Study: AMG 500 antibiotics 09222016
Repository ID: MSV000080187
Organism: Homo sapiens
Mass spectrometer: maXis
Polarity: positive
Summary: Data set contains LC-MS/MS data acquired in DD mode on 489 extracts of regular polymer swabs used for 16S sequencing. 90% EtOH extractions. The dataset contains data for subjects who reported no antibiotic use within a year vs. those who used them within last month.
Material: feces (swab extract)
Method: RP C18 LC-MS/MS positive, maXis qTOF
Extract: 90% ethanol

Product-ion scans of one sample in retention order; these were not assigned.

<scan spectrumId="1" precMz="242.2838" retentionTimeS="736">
<peak_list>
  <ion mz="81.0713" intensity="9"/>
  <ion mz="137.1288" intensity="10"/>
  <ion mz="141.0684" intensity="8"/>
  <ion mz="153.9565" intensity="7"/>
  <ion mz="201.1837" intensity="7"/>
  <ion mz="202.0993" intensity="11"/>
  <ion mz="207.8889" intensity="7"/>
  <ion mz="208.8835" intensity="9"/>
  <ion mz="234.9977" intensity="10"/>
  <ion mz="242.2858" intensity="100"/>
</peak_list>
</scan>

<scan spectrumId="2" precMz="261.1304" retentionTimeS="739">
<peak_list>
  <ion mz="107.0864" intensity="12"/>
  <ion mz="110.0690" intensity="9"/>
  <ion mz="165.1283" intensity="12"/>
  <ion mz="205.9660" intensity="12"/>
  <ion mz="220.9119" intensity="12"/>
  <ion mz="231.9028" intensity="12"/>
  <ion mz="236.8617" intensity="8"/>
  <ion mz="241.8845" intensity="5"/>
  <ion mz="242.0547" intensity="7"/>
  <ion mz="259.1188" intensity="7"/>
  <ion mz="261.1278" intensity="100"/>
</peak_list>
</scan>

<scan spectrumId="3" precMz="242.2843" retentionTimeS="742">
<peak_list>
  <ion mz="85.0983" intensity="9"/>
  <ion mz="86.0038" intensity="3"/>
  <ion mz="110.1033" intensity="7"/>
  <ion mz="143.9658" intensity="6"/>
  <ion mz="157.0297" intensity="8"/>
  <ion mz="195.0747" intensity="8"/>
  <ion mz="198.1833" intensity="9"/>
  <ion mz="215.1618" intensity="6"/>
  <ion mz="222.8895" intensity="7"/>
  <ion mz="223.1721" intensity="5"/>
  <ion mz="226.2134" intensity="7"/>
  <ion mz="242.2852" intensity="100"/>
</peak_list>
</scan>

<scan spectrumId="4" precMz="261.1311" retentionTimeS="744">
<peak_list>
  <ion mz="126.9678" intensity="3"/>
  <ion mz="147.1124" intensity="8"/>
  <ion mz="203.8325" intensity="12"/>
  <ion mz="211.8994" intensity="10"/>
  <ion mz="231.8981" intensity="8"/>
  <ion mz="233.9081" intensity="6"/>
  <ion mz="249.9028" intensity="13"/>
  <ion mz="261.1295" intensity="100"/>
</peak_list>
</scan>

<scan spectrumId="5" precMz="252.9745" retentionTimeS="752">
<peak_list>
  <ion mz="104.1070" intensity="13"/>
  <ion mz="115.9631" intensity="100"/>
  <ion mz="116.9678" intensity="13"/>
  <ion mz="118.9633" intensity="11"/>
  <ion mz="133.9731" intensity="35"/>
  <ion mz="151.9827" intensity="11"/>
  <ion mz="156.0143" intensity="10"/>
  <ion mz="185.9682" intensity="17"/>
  <ion mz="198.9875" intensity="10"/>
  <ion mz="229.9501" intensity="18"/>
  <ion mz="235.2301" intensity="11"/>
  <ion mz="247.9677" intensity="88"/>
  <ion mz="249.9039" intensity="10"/>
  <ion mz="251.2513" intensity="10"/>
</peak_list>
</scan>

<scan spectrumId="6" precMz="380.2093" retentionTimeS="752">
<peak_list>
  <ion mz="140.9841" intensity="39"/>
  <ion mz="169.0141" intensity="39"/>
  <ion mz="189.0047" intensity="29"/>
  <ion mz="195.0378" intensity="21"/>
  <ion mz="199.0008" intensity="24"/>
  <ion mz="227.0522" intensity="26"/>
  <ion mz="241.0666" intensity="22"/>
  <ion mz="255.0924" intensity="21"/>
  <ion mz="332.8720" intensity="23"/>
  <ion mz="337.1638" intensity="53"/>
  <ion mz="339.1780" intensity="100"/>
  <ion mz="355.1956" intensity="60"/>
  <ion mz="357.2017" intensity="24"/>
  <ion mz="358.2078" intensity="24"/>
</peak_list>
</scan>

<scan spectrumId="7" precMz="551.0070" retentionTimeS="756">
<peak_list>
  <ion mz="115.9595" intensity="34"/>
  <ion mz="135.9700" intensity="36"/>
  <ion mz="214.0474" intensity="21"/>
  <ion mz="229.9205" intensity="26"/>
  <ion mz="299.9334" intensity="30"/>
  <ion mz="340.1034" intensity="25"/>
  <ion mz="442.9806" intensity="26"/>
  <ion mz="468.0030" intensity="27"/>
  <ion mz="509.7853" intensity="20"/>
  <ion mz="514.4780" intensity="23"/>
  <ion mz="527.9875" intensity="38"/>
  <ion mz="528.5048" intensity="22"/>
  <ion mz="528.9913" intensity="36"/>
  <ion mz="536.9987" intensity="100"/>
</peak_list>
</scan>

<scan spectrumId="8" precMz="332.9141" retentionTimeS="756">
<peak_list>
  <ion mz="86.0953" intensity="15"/>
  <ion mz="116.8753" intensity="27"/>
  <ion mz="148.8725" intensity="25"/>
  <ion mz="161.9657" intensity="17"/>
  <ion mz="169.8804" intensity="21"/>
  <ion mz="179.9832" intensity="17"/>
  <ion mz="210.9269" intensity="15"/>
  <ion mz="222.8873" intensity="19"/>
  <ion mz="227.2041" intensity="29"/>
  <ion mz="284.8855" intensity="50"/>
  <ion mz="285.8773" intensity="18"/>
  <ion mz="286.8810" intensity="100"/>
  <ion mz="288.8800" intensity="22"/>
  <ion mz="331.2105" intensity="23"/>
</peak_list>
</scan>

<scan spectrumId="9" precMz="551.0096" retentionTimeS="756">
<peak_list>
  <ion mz="115.9640" intensity="76"/>
  <ion mz="133.9719" intensity="24"/>
  <ion mz="186.9450" intensity="28"/>
  <ion mz="238.9535" intensity="36"/>
  <ion mz="247.9325" intensity="70"/>
  <ion mz="250.9112" intensity="27"/>
  <ion mz="388.0320" intensity="24"/>
  <ion mz="446.7142" intensity="26"/>
  <ion mz="471.9884" intensity="28"/>
  <ion mz="480.9932" intensity="52"/>
  <ion mz="527.9879" intensity="39"/>
  <ion mz="536.9986" intensity="100"/>
  <ion mz="537.9938" intensity="34"/>
  <ion mz="538.5162" intensity="42"/>
</peak_list>
</scan>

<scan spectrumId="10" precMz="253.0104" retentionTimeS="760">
<peak_list>
  <ion mz="115.9612" intensity="100"/>
  <ion mz="120.9790" intensity="22"/>
  <ion mz="133.9744" intensity="58"/>
  <ion mz="136.0071" intensity="17"/>
  <ion mz="155.9689" intensity="18"/>
  <ion mz="191.1037" intensity="22"/>
  <ion mz="199.1181" intensity="17"/>
  <ion mz="206.8878" intensity="16"/>
  <ion mz="229.9592" intensity="31"/>
  <ion mz="243.9325" intensity="17"/>
  <ion mz="246.9282" intensity="34"/>
  <ion mz="247.9659" intensity="28"/>
  <ion mz="248.0934" intensity="18"/>
  <ion mz="248.9538" intensity="20"/>
</peak_list>
</scan>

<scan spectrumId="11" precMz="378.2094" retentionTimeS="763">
<peak_list>
  <ion mz="134.9926" intensity="17"/>
  <ion mz="144.9562" intensity="20"/>
  <ion mz="175.9977" intensity="17"/>
  <ion mz="203.0190" intensity="21"/>
  <ion mz="303.2989" intensity="18"/>
  <ion mz="335.1647" intensity="100"/>
  <ion mz="336.1565" intensity="26"/>
  <ion mz="337.1794" intensity="29"/>
  <ion mz="337.8615" intensity="17"/>
  <ion mz="338.1900" intensity="17"/>
  <ion mz="353.1712" intensity="19"/>
  <ion mz="355.1882" intensity="74"/>
  <ion mz="355.2268" intensity="22"/>
  <ion mz="356.1925" intensity="25"/>
</peak_list>
</scan>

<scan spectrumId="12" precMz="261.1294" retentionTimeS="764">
<peak_list>
  <ion mz="139.0608" intensity="14"/>
  <ion mz="161.8920" intensity="10"/>
  <ion mz="188.9547" intensity="15"/>
  <ion mz="201.0164" intensity="11"/>
  <ion mz="207.1346" intensity="17"/>
  <ion mz="218.9092" intensity="10"/>
  <ion mz="225.1521" intensity="15"/>
  <ion mz="236.0772" intensity="15"/>
  <ion mz="237.9253" intensity="12"/>
  <ion mz="241.8857" intensity="10"/>
  <ion mz="246.9007" intensity="13"/>
  <ion mz="255.9243" intensity="10"/>
  <ion mz="259.1194" intensity="14"/>
  <ion mz="261.1270" intensity="100"/>
</peak_list>
</scan>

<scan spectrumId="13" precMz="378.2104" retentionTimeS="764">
<peak_list>
  <ion mz="123.1120" intensity="14"/>
  <ion mz="151.0255" intensity="11"/>
  <ion mz="231.9945" intensity="11"/>
  <ion mz="257.0916" intensity="13"/>
  <ion mz="292.8004" intensity="11"/>
  <ion mz="293.3437" intensity="12"/>
  <ion mz="316.1248" intensity="11"/>
  <ion mz="331.2126" intensity="14"/>
  <ion mz="335.1664" intensity="71"/>
  <ion mz="337.1818" intensity="18"/>
  <ion mz="353.1877" intensity="22"/>
  <ion mz="354.1813" intensity="14"/>
  <ion mz="355.1948" intensity="100"/>
  <ion mz="356.2097" intensity="15"/>
</peak_list>
</scan>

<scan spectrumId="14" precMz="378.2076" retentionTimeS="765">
<peak_list>
  <ion mz="152.9989" intensity="14"/>
  <ion mz="160.9899" intensity="10"/>
  <ion mz="189.0036" intensity="12"/>
  <ion mz="257.0812" intensity="11"/>
  <ion mz="331.1381" intensity="13"/>
  <ion mz="333.1540" intensity="26"/>
  <ion mz="334.8209" intensity="11"/>
  <ion mz="335.1634" intensity="55"/>
  <ion mz="336.1690" intensity="11"/>
  <ion mz="337.1814" intensity="21"/>
  <ion mz="338.1904" intensity="14"/>
  <ion mz="353.1775" intensity="22"/>
  <ion mz="354.2043" intensity="16"/>
  <ion mz="355.1931" intensity="100"/>
</peak_list>
</scan>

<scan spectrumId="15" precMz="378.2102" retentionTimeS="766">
<peak_list>
  <ion mz="124.9883" intensity="13"/>
  <ion mz="168.9945" intensity="13"/>
  <ion mz="255.0647" intensity="21"/>
  <ion mz="263.7447" intensity="12"/>
  <ion mz="332.8508" intensity="16"/>
  <ion mz="333.1537" intensity="23"/>
  <ion mz="335.1664" intensity="100"/>
  <ion mz="336.1693" intensity="37"/>
  <ion mz="337.1812" intensity="35"/>
  <ion mz="351.1638" intensity="13"/>
  <ion mz="353.1840" intensity="33"/>
  <ion mz="355.1926" intensity="91"/>
  <ion mz="356.2030" intensity="13"/>
  <ion mz="357.2015" intensity="11"/>
</peak_list>
</scan>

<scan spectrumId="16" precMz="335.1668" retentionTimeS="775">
<peak_list>
  <ion mz="129.9691" intensity="18"/>
  <ion mz="165.0016" intensity="25"/>
  <ion mz="170.9194" intensity="15"/>
  <ion mz="172.8705" intensity="15"/>
  <ion mz="176.0264" intensity="20"/>
  <ion mz="216.1278" intensity="15"/>
  <ion mz="228.2030" intensity="20"/>
  <ion mz="249.0502" intensity="20"/>
  <ion mz="269.0806" intensity="27"/>
  <ion mz="283.1105" intensity="15"/>
  <ion mz="291.8993" intensity="15"/>
  <ion mz="312.8639" intensity="20"/>
  <ion mz="333.1458" intensity="25"/>
  <ion mz="335.1651" intensity="100"/>
</peak_list>
</scan>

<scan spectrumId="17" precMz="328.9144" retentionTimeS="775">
<peak_list>
  <ion mz="111.1157" intensity="21"/>
  <ion mz="128.0646" intensity="18"/>
  <ion mz="134.0892" intensity="17"/>
  <ion mz="174.8837" intensity="17"/>
  <ion mz="182.0002" intensity="19"/>
  <ion mz="190.8711" intensity="50"/>
  <ion mz="197.8894" intensity="36"/>
  <ion mz="226.8929" intensity="64"/>
  <ion mz="280.8859" intensity="33"/>
  <ion mz="281.8934" intensity="16"/>
  <ion mz="282.8858" intensity="100"/>
  <ion mz="286.2928" intensity="24"/>
  <ion mz="304.9068" intensity="20"/>
  <ion mz="327.1807" intensity="16"/>
</peak_list>
</scan>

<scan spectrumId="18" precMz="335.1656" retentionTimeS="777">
<peak_list>
  <ion mz="138.9890" intensity="19"/>
  <ion mz="157.9618" intensity="14"/>
  <ion mz="165.0016" intensity="30"/>
  <ion mz="202.8866" intensity="22"/>
  <ion mz="227.2004" intensity="35"/>
  <ion mz="242.9129" intensity="19"/>
  <ion mz="267.8663" intensity="21"/>
  <ion mz="289.8758" intensity="16"/>
  <ion mz="296.8680" intensity="16"/>
  <ion mz="312.8748" intensity="15"/>
  <ion mz="331.8516" intensity="14"/>
  <ion mz="332.1629" intensity="16"/>
  <ion mz="333.1487" intensity="40"/>
  <ion mz="335.1644" intensity="100"/>
</peak_list>
</scan>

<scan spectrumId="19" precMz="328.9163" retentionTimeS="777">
<peak_list>
  <ion mz="117.0729" intensity="19"/>
  <ion mz="177.1138" intensity="24"/>
  <ion mz="189.8823" intensity="19"/>
  <ion mz="190.8713" intensity="24"/>
  <ion mz="198.8983" intensity="24"/>
  <ion mz="206.8884" intensity="23"/>
  <ion mz="208.8805" intensity="31"/>
  <ion mz="209.8846" intensity="21"/>
  <ion mz="215.8958" intensity="20"/>
  <ion mz="224.8940" intensity="20"/>
  <ion mz="226.8913" intensity="94"/>
  <ion mz="228.8937" intensity="23"/>
  <ion mz="281.8919" intensity="21"/>
  <ion mz="282.8845" intensity="100"/>
</peak_list>
</scan>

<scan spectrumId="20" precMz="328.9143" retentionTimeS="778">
<peak_list>
  <ion mz="81.0685" intensity="12"/>
  <ion mz="179.8827" intensity="11"/>
  <ion mz="190.8706" intensity="33"/>
  <ion mz="208.1747" intensity="11"/>
  <ion mz="208.8821" intensity="42"/>
  <ion mz="226.8923" intensity="69"/>
  <ion mz="227.8925" intensity="11"/>
  <ion mz="246.8549" intensity="12"/>
  <ion mz="253.8999" intensity="16"/>
  <ion mz="264.8757" intensity="23"/>
  <ion mz="280.8902" intensity="17"/>
  <ion mz="282.8827" intensity="100"/>
  <ion mz="284.8876" intensity="13"/>
  <ion mz="286.2762" intensity="11"/>
</peak_list>
</scan>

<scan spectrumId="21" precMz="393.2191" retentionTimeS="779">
<peak_list>
  <ion mz="113.1284" intensity="16"/>
  <ion mz="149.0229" intensity="60"/>
  <ion mz="199.0441" intensity="18"/>
  <ion mz="209.0120" intensity="16"/>
  <ion mz="221.0475" intensity="23"/>
  <ion mz="256.9791" intensity="17"/>
  <ion mz="312.3785" intensity="21"/>
  <ion mz="325.1636" intensity="24"/>
  <ion mz="329.1759" intensity="49"/>
  <ion mz="335.1680" intensity="45"/>
  <ion mz="347.1891" intensity="100"/>
  <ion mz="348.1941" intensity="33"/>
  <ion mz="353.1903" intensity="16"/>
  <ion mz="365.1961" intensity="44"/>
</peak_list>
</scan>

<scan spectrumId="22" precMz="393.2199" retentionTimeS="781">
<peak_list>
  <ion mz="149.0182" intensity="32"/>
  <ion mz="166.9918" intensity="16"/>
  <ion mz="185.9979" intensity="15"/>
  <ion mz="262.0454" intensity="20"/>
  <ion mz="307.1412" intensity="17"/>
  <ion mz="325.1596" intensity="15"/>
  <ion mz="327.1623" intensity="26"/>
  <ion mz="329.1739" intensity="64"/>
  <ion mz="347.1880" intensity="67"/>
  <ion mz="353.0149" intensity="17"/>
  <ion mz="353.1740" intensity="21"/>
  <ion mz="354.1752" intensity="17"/>
  <ion mz="365.1999" intensity="100"/>
  <ion mz="366.2041" intensity="31"/>
</peak_list>
</scan>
